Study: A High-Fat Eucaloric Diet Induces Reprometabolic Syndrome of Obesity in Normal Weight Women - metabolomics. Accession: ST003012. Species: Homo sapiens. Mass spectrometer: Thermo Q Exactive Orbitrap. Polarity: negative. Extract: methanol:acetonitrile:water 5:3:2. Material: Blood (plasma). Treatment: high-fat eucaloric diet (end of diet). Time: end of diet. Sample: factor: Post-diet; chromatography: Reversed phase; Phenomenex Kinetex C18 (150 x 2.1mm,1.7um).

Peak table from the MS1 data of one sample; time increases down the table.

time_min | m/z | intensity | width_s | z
2.35 | 181.051 | 7.7e4 | 5 | -
2.35 | 677.450 | 6.2e4 | 12 | -
2.35 | 418.344 | 6.0e4 | 3 | -
2.35 | 474.389 | 5.9e4 | 4 | -
2.35 | 375.274 | 5.8e4 | 4 | -
2.35 | 226.093 | 5.4e4 | 3 | -
2.36 | 137.071 | 6.6e4 | 6 | -
2.36 | 141.029 | 5.8e4 | 3 | -
2.36 | 124.058 | 4.8e4 | 4 | -
2.36 | 185.046 | 4.0e4 | 3 | -
2.37 | 489.359 | 1.5e5 | 2 | 1
2.38 | 461.328 | 8.6e4 | 14 | -
2.38 | 392.320 | 6.5e4 | 3 | -
2.38 | 122.054 | 5.3e4 | 3 | -
2.38 | 91.002 | 5.3e4 | 4 | -
2.39 | 297.047 | 8.1e4 | 2 | -
2.39 | 282.111 | 4.5e4 | 3 | -
2.39 | 327.255 | 4.0e4 | 2 | -
2.39 | 129.045 | 7.7e4 | 3 | -
2.39 | 173.057 | 6.7e4 | 2 | -
2.39 | 222.078 | 6.6e4 | 5 | -
2.39 | 151.070 | 6.5e4 | 5 | -
2.39 | 214.092 | 6.0e4 | 3 | -
2.39 | 213.078 | 5.7e4 | 3 | -
2.39 | 226.073 | 5.5e4 | 3 | -
2.39 | 244.084 | 5.1e4 | 5 | -
2.39 | 145.059 | 4.8e4 | 3 | -
2.39 | 119.048 | 4.5e4 | 3 | -
2.40 | 481.354 | 1.2e5 | 6 | -
2.40 | 249.186 | 4.3e5 | 2 | 1
2.40 | 479.339 | 8.7e4 | 13 | -
2.40 | 347.263 | 7.8e4 | 17 | -
2.40 | 87.019 | 5.7e4 | 3 | -
2.40 | 505.354 | 5.5e4 | 2 | -
2.41 | 455.269 | 4.4e5 | 23 | 1
2.41 | 529.466 | 3.6e5 | 1 | 1
2.41 | 299.259 | 2.8e5 | 4 | -
2.41 | 607.444 | 2.5e5 | 2 | 1
2.41 | 257.212 | 2.0e5 | 7 | -
2.41 | 492.283 | 2.0e5 | 15 | 1
2.41 | 527.254 | 1.8e5 | 24 | 1
2.41 | 535.274 | 1.7e5 | 18 | -
2.41 | 361.279 | 1.4e5 | 33 | -
2.41 | 267.158 | 1.3e5 | 2 | -
2.41 | 446.242 | 1.1e5 | 15 | -
2.41 | 505.376 | 8.7e4 | 1 | -
2.41 | 319.264 | 8.2e4 | 1 | -
2.41 | 510.263 | 8.1e4 | 16 | -
2.41 | 876.577 | 7.6e4 | 2 | -
2.41 | 785.671 | 7.2e4 | 2 | -
2.41 | 275.202 | 2.4e5 | 2 | -
2.41 | 463.344 | 2.0e5 | 7 | -
2.41 | 526.203 | 1.3e5 | 21 | -
2.41 | 468.236 | 1.0e5 | 16 | -
2.41 | 820.607 | 6.7e4 | 6 | -
2.41 | 292.132 | 5.5e4 | 3 | -
2.41 | 414.305 | 5.4e4 | 4 | -
2.42 | 779.518 | 2.2e5 | 8 | -
2.42 | 521.259 | 1.7e5 | 18 | -
2.42 | 545.265 | 1.2e5 | 23 | -
2.42 | 617.483 | 1.0e5 | 20 | -
2.42 | 545.210 | 7.7e4 | 6 | -
2.42 | 701.537 | 5.1e4 | 3 | -
2.42 | 507.370 | 4.9e4 | 2 | -
2.42 | 389.258 | 1.3e5 | 17 | -
2.42 | 377.274 | 1.1e5 | 17 | -
2.42 | 293.127 | 7.7e4 | 5 | -
2.42 | 106.044 | 7.3e4 | 2 | -
2.42 | 158.975 | 6.6e4 | 3 | -
2.42 | 147.075 | 6.1e4 | 2 | -
2.42 | 382.333 | 5.5e4 | 3 | -
2.43 | 396.349 | 2.7e5 | 4 | 1
2.44 | 555.481 | 1.1e5 | 2 | -
2.44 | 387.294 | 9.1e4 | 23 | -
2.44 | 781.520 | 7.1e4 | 6 | -
2.44 | 633.459 | 6.7e4 | 2 | -
2.44 | 80.024 | 2.9e5 | 3 | -
2.44 | 299.202 | 2.0e5 | 2 | -
2.44 | 81.044 | 1.9e5 | 5 | -
2.44 | 192.077 | 1.4e5 | 3 | -
2.44 | 389.284 | 1.1e5 | 3 | -
2.44 | 174.086 | 9.0e4 | 12 | -
2.44 | 464.347 | 6.2e4 | 7 | -
2.44 | 449.328 | 6.0e4 | 2 | -
2.44 | 527.201 | 6.0e4 | 8 | -
2.44 | 418.344 | 5.9e4 | 6 | -
2.44 | 134.046 | 5.4e4 | 7 | -
2.44 | 535.353 | 5.2e4 | 3 | -
2.44 | 522.262 | 5.2e4 | 3 | -
2.44 | 465.308 | 5.1e4 | 5 | -
2.45 | 142.040 | 2.7e5 | 5 | -
2.45 | 119.035 | 2.6e5 | 2 | -
2.45 | 203.093 | 1.9e5 | 2 | -
2.45 | 197.083 | 1.7e5 | 4 | -
2.45 | 240.100 | 1.6e5 | 7 | -
2.45 | 106.036 | 1.6e5 | 7 | -
2.45 | 201.078 | 1.5e5 | 5 | -
2.45 | 119.043 | 1.5e5 | 2 | -
2.45 | 187.081 | 1.4e5 | 2 | -
2.45 | 219.088 | 1.1e5 | 5 | -
2.45 | 123.030 | 9.9e4 | 2 | -
2.45 | 549.290 | 9.8e4 | 22 | -
2.45 | 199.062 | 9.4e4 | 6 | -
2.45 | 120.043 | 9.4e4 | 10 | -
2.45 | 179.093 | 8.1e4 | 6 | -
2.45 | 172.051 | 8.1e4 | 6 | -
2.45 | 164.065 | 7.9e4 | 13 | -
2.45 | 217.084 | 7.9e4 | 6 | -
2.45 | 199.081 | 7.7e4 | 9 | -
2.45 | 178.073 | 7.6e4 | 6 | -
2.45 | 97.003 | 7.6e4 | 5 | -
2.45 | 231.100 | 7.4e4 | 3 | -
2.45 | 122.054 | 7.4e4 | 12 | -
2.45 | 94.028 | 7.0e4 | 9 | -
2.45 | 141.066 | 6.5e4 | 32 | -
2.45 | 244.084 | 6.4e4 | 5 | -
2.45 | 226.073 | 6.2e4 | 3 | -
2.45 | 177.041 | 5.2e4 | 4 | -
2.45 | 165.040 | 3.1e5 | 3 | -
2.45 | 525.202 | 3.1e5 | 25 | -
2.45 | 780.521 | 1.5e5 | 6 | -
2.45 | 240.059 | 1.4e5 | 2 | -
2.45 | 474.389 | 6.1e4 | 5 | -
2.46 | 223.028 | 2.1e5 | 2 | -
2.46 | 509.261 | 1.8e5 | 11 | -
2.46 | 417.303 | 1.4e5 | 3 | -
2.46 | 241.057 | 1.2e5 | 1 | -
2.46 | 152.082 | 1.1e5 | 4 | -
2.46 | 313.239 | 7.5e4 | 4 | -
2.46 | 876.577 | 5.6e4 | 2 | -
2.46 | 582.378 | 6.1e4 | 6 | -
2.46 | 491.299 | 4.7e4 | 2 | -
2.47 | 444.245 | 2.5e5 | 21 | -
2.47 | 483.370 | 1.3e5 | 3 | -
2.47 | 392.320 | 6.4e4 | 2 | -
2.47 | 248.080 | 5.7e4 | 3 | -
2.47 | 197.058 | 8.7e4 | 6 | -
2.47 | 126.030 | 6.3e4 | 8 | -
2.47 | 340.204 | 5.5e4 | 15 | -
2.47 | 112.998 | 5.5e4 | 6 | -
2.48 | 341.270 | 6.2e4 | 2 | -
2.49 | 392.292 | 1.3e5 | 6 | -
2.49 | 513.238 | 9.8e4 | 26 | -
2.49 | 116.924 | 8.9e4 | 13 | -
2.49 | 671.297 | 6.4e4 | 8 | -
2.49 | 94.979 | 6.1e4 | 4 | -
2.49 | 373.278 | 5.6e4 | 3 | -
2.49 | 375.262 | 4.9e4 | 3 | -
2.49 | 805.580 | 3.9e4 | 2 | -
2.49 | 445.239 | 3.8e5 | 22 | -
2.49 | 471.264 | 3.2e5 | 9 | -
2.49 | 495.318 | 9.7e4 | 24 | -
2.49 | 457.354 | 7.2e4 | 2 | -
2.49 | 156.990 | 5.5e4 | 2 | -
2.50 | 435.312 | 5.3e4 | 2 | -
2.50 | 162.030 | 5.3e4 | 3 | -
2.51 | 104.024 | 4.2e5 | 2 | -
2.51 | 93.008 | 3.9e5 | 2 | -
2.51 | 227.105 | 3.9e5 | 2 | -
2.51 | 100.998 | 3.8e5 | 2 | -
2.51 | 239.105 | 3.4e5 | 1 | -
2.51 | 158.071 | 3.2e5 | 2 | -
2.51 | 169.051 | 2.9e5 | 2 | -
2.51 | 119.060 | 2.9e5 | 2 | -
2.51 | 215.105 | 2.3e5 | 2 | -
2.51 | 122.071 | 2.2e5 | 1 | -
2.51 | 164.082 | 2.1e5 | 2 | -
2.51 | 115.014 | 1.9e5 | 1 | -
2.51 | 251.105 | 1.8e5 | 5 | -
2.51 | 110.043 | 1.7e5 | 2 | -
2.51 | 176.093 | 1.6e5 | 2 | -
2.51 | 139.050 | 1.5e5 | 2 | -
2.51 | 264.101 | 1.4e5 | 4 | -
2.51 | 193.073 | 1.4e5 | 2 | -
2.51 | 160.070 | 1.4e5 | 7 | -
2.51 | 94.003 | 1.4e5 | 2 | -
2.51 | 110.071 | 1.2e5 | 2 | -
2.51 | 228.100 | 1.1e5 | 9 | -
2.51 | 163.098 | 9.5e4 | 12 | -
2.51 | 242.116 | 9.4e4 | 14 | -
2.51 | 162.086 | 9.2e4 | 4 | -
2.51 | 137.071 | 9.1e4 | 7 | -
2.51 | 217.073 | 9.0e4 | 9 | -
2.51 | 132.039 | 9.0e4 | 14 | -
2.51 | 129.045 | 8.9e4 | 6 | -
2.51 | 270.111 | 8.8e4 | 3 | -
2.51 | 279.112 | 8.7e4 | 6 | -
2.51 | 249.090 | 8.7e4 | 8 | -
2.51 | 222.078 | 8.6e4 | 14 | -
2.51 | 203.057 | 8.5e4 | 14 | -
2.51 | 160.087 | 8.4e4 | 14 | -
2.51 | 231.100 | 8.2e4 | 7 | -
2.51 | 269.116 | 8.2e4 | 3 | -
2.51 | 119.048 | 7.9e4 | 11 | -
2.51 | 305.127 | 7.8e4 | 11 | -
2.51 | 214.092 | 7.0e4 | 6 | -
2.51 | 168.077 | 5.8e4 | 11 | -
2.51 | 431.318 | 1.9e5 | 2 | -
2.51 | 246.100 | 7.1e4 | 7 | -
2.51 | 221.104 | 6.7e4 | 3 | -
2.51 | 173.057 | 6.1e4 | 6 | -
2.52 | 465.359 | 2.6e5 | 2 | 1
2.52 | 517.390 | 1.9e5 | 2 | -
2.53 | 323.223 | 2.4e5 | 3 | -
2.53 | 345.205 | 2.2e5 | 2 | 1
2.53 | 437.328 | 1.2e5 | 8 | -
2.53 | 373.206 | 1.1e5 | 2 | -
2.53 | 451.344 | 7.8e4 | 6 | -
2.53 | 359.221 | 7.4e4 | 2 | -
2.54 | 685.491 | 3.2e5 | 2 | 1
2.54 | 467.374 | 6.2e4 | 6 | -
2.54 | 657.530 | 1.0e5 | 2 | -
2.54 | 85.028 | 4.1e4 | 1 | -
2.55 | 239.202 | 2.7e5 | 3 | -
2.55 | 171.102 | 1.8e5 | 3 | -
2.55 | 419.317 | 8.9e4 | 11 | -
2.55 | 172.051 | 7.8e4 | 9 | -
2.55 | 491.375 | 6.9e4 | 5 | -
2.55 | 126.030 | 6.4e4 | 6 | -
2.55 | 258.100 | 5.9e4 | 2 | -
2.55 | 156.990 | 5.7e4 | 3 | -
2.56 | 443.317 | 1.9e5 | 6 | -
2.56 | 285.244 | 7.2e4 | 1 | -
2.56 | 805.581 | 5.7e4 | 3 | -
2.56 | 527.202 | 4.5e4 | 5 | -
2.56 | 507.369 | 4.3e4 | 3 | -
2.56 | 313.239 | 1.1e5 | 4 | -
2.57 | 389.283 | 1.3e5 | 5 | -
2.57 | 489.359 | 1.1e5 | 6 | -
2.57 | 94.979 | 4.7e4 | 4 | -
2.57 | 157.086 | 1.1e5 | 6 | -
2.57 | 116.924 | 9.6e4 | 3 | -
2.57 | 229.121 | 9.4e4 | 5 | -
2.57 | 280.132 | 9.2e4 | 19 | -
2.57 | 199.062 | 7.9e4 | 5 | -
2.57 | 282.111 | 7.7e4 | 12 | -
2.57 | 240.089 | 7.4e4 | 4 | -
2.57 | 265.121 | 7.4e4 | 9 | -
2.57 | 283.228 | 7.0e4 | 2 | -
2.57 | 307.143 | 6.7e4 | 3 | -
2.57 | 269.116 | 6.7e4 | 3 | -
2.57 | 215.094 | 6.4e4 | 3 | -
2.57 | 451.292 | 6.3e4 | 11 | -
2.57 | 270.111 | 6.1e4 | 3 | -
2.58 | 311.296 | 2.2e5 | 5 | -
2.58 | 106.036 | 1.8e5 | 2 | -
2.58 | 158.035 | 9.1e4 | 6 | -
2.58 | 232.084 | 7.9e4 | 13 | -
2.58 | 151.070 | 7.7e4 | 11 | -
2.58 | 197.058 | 7.3e4 | 5 | -
2.58 | 207.088 | 5.6e4 | 6 | -
2.58 | 105.018 | 5.0e4 | 2 | -
2.58 | 169.061 | 6.0e4 | 8 | -
2.58 | 495.370 | 5.1e4 | 2 | -
2.59 | 413.291 | 4.2e5 | 2 | 1
2.59 | 399.275 | 2.1e5 | 2 | -
2.59 | 265.218 | 1.1e5 | 2 | -
2.59 | 72.992 | 7.1e4 | 16 | -
2.59 | 135.038 | 6.5e4 | 6 | -
2.60 | 103.039 | 7.1e4 | 14 | -
2.60 | 515.374 | 6.8e4 | 5 | -
2.60 | 854.589 | 4.6e4 | 3 | -
2.60 | 481.303 | 1.1e5 | 20 | -
2.60 | 129.975 | 9.7e4 | 23 | -
2.60 | 97.003 | 7.9e4 | 10 | -
2.61 | 389.331 | 1.3e5 | 13 | -
2.61 | 148.087 | 8.2e4 | 2 | -
2.61 | 173.065 | 6.6e4 | 5 | -
2.61 | 134.046 | 6.5e4 | 8 | -
2.61 | 185.057 | 6.4e4 | 2 | -
2.61 | 135.894 | 6.2e4 | 6 | -
2.61 | 244.084 | 5.3e4 | 3 | -
2.61 | 77.013 | 5.0e4 | 5 | -
2.61 | 116.923 | 1.2e5 | 5 | -
2.61 | 891.596 | 8.2e4 | 5 | -
2.61 | 785.671 | 7.1e4 | 11 | 1
2.61 | 549.290 | 6.0e4 | 3 | -
2.61 | 201.097 | 5.7e4 | 2 | -
2.61 | 337.312 | 5.3e4 | 2 | -
2.61 | 404.329 | 5.0e4 | 4 | -
2.62 | 160.087 | 5.6e4 | 5 | -
2.62 | 711.507 | 2.8e5 | 2 | 1
2.62 | 371.221 | 2.7e5 | 2 | -
2.62 | 433.332 | 5.9e4 | 3 | -
2.62 | 141.066 | 5.7e4 | 9 | -
2.63 | 281.249 | 1.8e5 | 36 | -
2.63 | 309.205 | 1.8e5 | 2 | -
2.63 | 399.221 | 1.3e5 | 2 | -
2.63 | 349.239 | 6.9e4 | 1 | -
2.63 | 273.208 | 2.8e5 | 2 | -
2.63 | 635.475 | 2.8e5 | 2 | 1
2.63 | 323.190 | 1.7e5 | 2 | -
2.63 | 287.223 | 6.9e4 | 2 | -
2.64 | 295.189 | 3.7e5 | 2 | -
2.64 | 375.274 | 7.2e4 | 5 | -
2.64 | 373.278 | 5.6e4 | 8 | -
2.64 | 537.383 | 5.2e4 | 3 | -
2.65 | 137.071 | 8.5e4 | 22 | -
2.65 | 123.030 | 6.2e4 | 7 | -
2.65 | 568.363 | 6.0e4 | 3 | -
2.66 | 116.923 | 1.7e5 | 5 | -
2.66 | 806.592 | 6.6e4 | 2 | -
2.66 | 117.054 | 5.2e4 | 7 | -
2.66 | 194.905 | 5.1e4 | 3 | -
2.66 | 375.314 | 8.5e4 | 18 | -
2.66 | 414.305 | 8.0e4 | 7 | -
2.66 | 149.054 | 7.8e4 | 16 | -
2.66 | 727.611 | 7.4e4 | 2 | -
2.66 | 474.389 | 5.7e4 | 3 | -
2.66 | 94.979 | 4.5e4 | 3 | -
2.67 | 661.491 | 3.8e5 | 2 | 1
2.67 | 349.206 | 3.7e5 | 2 | -
2.67 | 335.221 | 2.6e5 | 2 | -
2.67 | 507.442 | 9.3e4 | 1 | -
2.67 | 511.401 | 8.5e4 | 2 | -
2.67 | 393.135 | 7.9e4 | 2 | -
2.67 | 511.359 | 6.2e4 | 4 | -
2.67 | 305.127 | 8.6e4 | 3 | -
2.67 | 205.966 | 8.4e4 | 10 | -
2.67 | 147.075 | 7.6e4 | 7 | -
2.67 | 338.196 | 7.4e4 | 2 | -
2.67 | 517.390 | 7.3e4 | 3 | -
2.67 | 116.933 | 6.7e4 | 11 | -
2.67 | 613.385 | 5.9e4 | 2 | -
2.67 | 162.086 | 5.7e4 | 8 | -
2.67 | 178.073 | 5.6e4 | 3 | -
2.67 | 285.244 | 4.9e4 | 3 | -
2.68 | 239.060 | 2.8e5 | 2 | -
2.68 | 439.343 | 1.1e5 | 4 | -
2.68 | 313.079 | 9.5e4 | 11 | -
2.68 | 215.010 | 8.6e4 | 32 | -
2.68 | 701.537 | 8.1e4 | 10 | -
2.68 | 805.583 | 7.0e4 | 3 | -
2.68 | 820.607 | 6.0e4 | 12 | -
2.68 | 174.886 | 5.4e4 | 5 | -
2.68 | 389.331 | 1.4e5 | 4 | -
2.68 | 223.028 | 8.9e4 | 3 | -
2.68 | 876.577 | 6.8e4 | 12 | -
2.68 | 790.562 | 5.7e4 | 8 | -
2.69 | 393.288 | 5.8e4 | 2 | -
2.69 | 93.399 | 5.0e4 | 4 | -
2.70 | 868.603 | 6.3e4 | 8 | -
2.70 | 510.365 | 5.9e4 | 4 | -
2.71 | 135.894 | 7.8e4 | 5 | -
2.71 | 160.087 | 6.7e4 | 7 | -
2.72 | 419.152 | 3.1e5 | 3 | -
2.72 | 379.159 | 3.0e5 | 1 | -
2.72 | 337.192 | 2.4e5 | 2 | -
2.72 | 315.211 | 2.4e5 | 2 | -
2.72 | 136.890 | 2.1e5 | 6 | -
2.72 | 339.255 | 2.1e5 | 2 | -
2.72 | 421.333 | 1.6e5 | 4 | -
2.72 | 441.341 | 1.6e5 | 2 | -
2.72 | 831.603 | 1.2e5 | 2 | 1
2.72 | 67.726 | 1.0e5 | 3 | -
2.72 | 317.207 | 1.0e5 | 1 | -
2.72 | 363.195 | 1.0e5 | 2 | -
2.72 | 398.282 | 9.5e4 | 2 | -
2.72 | 248.080 | 8.6e4 | 8 | -
2.72 | 70.059 | 8.6e4 | 1 | -
2.72 | 217.854 | 8.6e4 | 15 | -
2.72 | 429.213 | 7.6e4 | 2 | -
2.72 | 753.626 | 3.0e5 | 2 | 1
2.72 | 67.727 | 3.0e5 | 2 | -
2.72 | 463.344 | 2.3e5 | 3 | -
2.72 | 392.283 | 2.3e5 | 8 | -
2.72 | 364.211 | 1.8e5 | 3 | -
2.72 | 509.363 | 1.7e5 | 6 | -
2.72 | 557.458 | 1.4e5 | 5 | -
2.72 | 587.340 | 1.3e5 | 6 | -
2.72 | 67.838 | 1.1e5 | 2 | -
2.72 | 519.318 | 1.0e5 | 1 | -
2.72 | 511.360 | 8.4e4 | 3 | -
2.72 | 615.361 | 7.6e4 | 6 | -
2.72 | 457.318 | 7.1e4 | 2 | -
2.72 | 103.039 | 6.3e4 | 6 | -
2.73 | 80.024 | 4.1e5 | 4 | -
2.73 | 252.101 | 2.7e5 | 7 | -
2.73 | 94.040 | 2.7e5 | 2 | -
2.73 | 193.073 | 1.8e5 | 2 | -
2.73 | 129.045 | 1.1e5 | 5 | -
2.73 | 199.062 | 1.1e5 | 9 | -
2.73 | 173.066 | 9.3e4 | 4 | -
2.73 | 392.320 | 8.9e4 | 5 | -
2.73 | 232.084 | 8.8e4 | 3 | -
2.73 | 172.051 | 8.6e4 | 6 | -
2.73 | 295.228 | 7.5e4 | 2 | -
2.73 | 112.039 | 6.6e4 | 12 | -
2.73 | 238.110 | 6.4e4 | 4 | -
2.73 | 231.089 | 6.0e4 | 2 | -
2.73 | 119.035 | 3.1e5 | 2 | -
2.73 | 155.035 | 2.6e5 | 2 | -
2.73 | 224.094 | 2.4e5 | 2 | -
2.73 | 175.098 | 1.9e5 | 2 | -
2.73 | 214.109 | 1.9e5 | 2 | -
2.73 | 187.081 | 1.8e5 | 2 | -
2.73 | 123.066 | 1.7e5 | 2 | -
2.73 | 122.071 | 1.7e5 | 4 | -
2.73 | 111.055 | 1.6e5 | 4 | -
2.73 | 112.050 | 1.4e5 | 14 | -
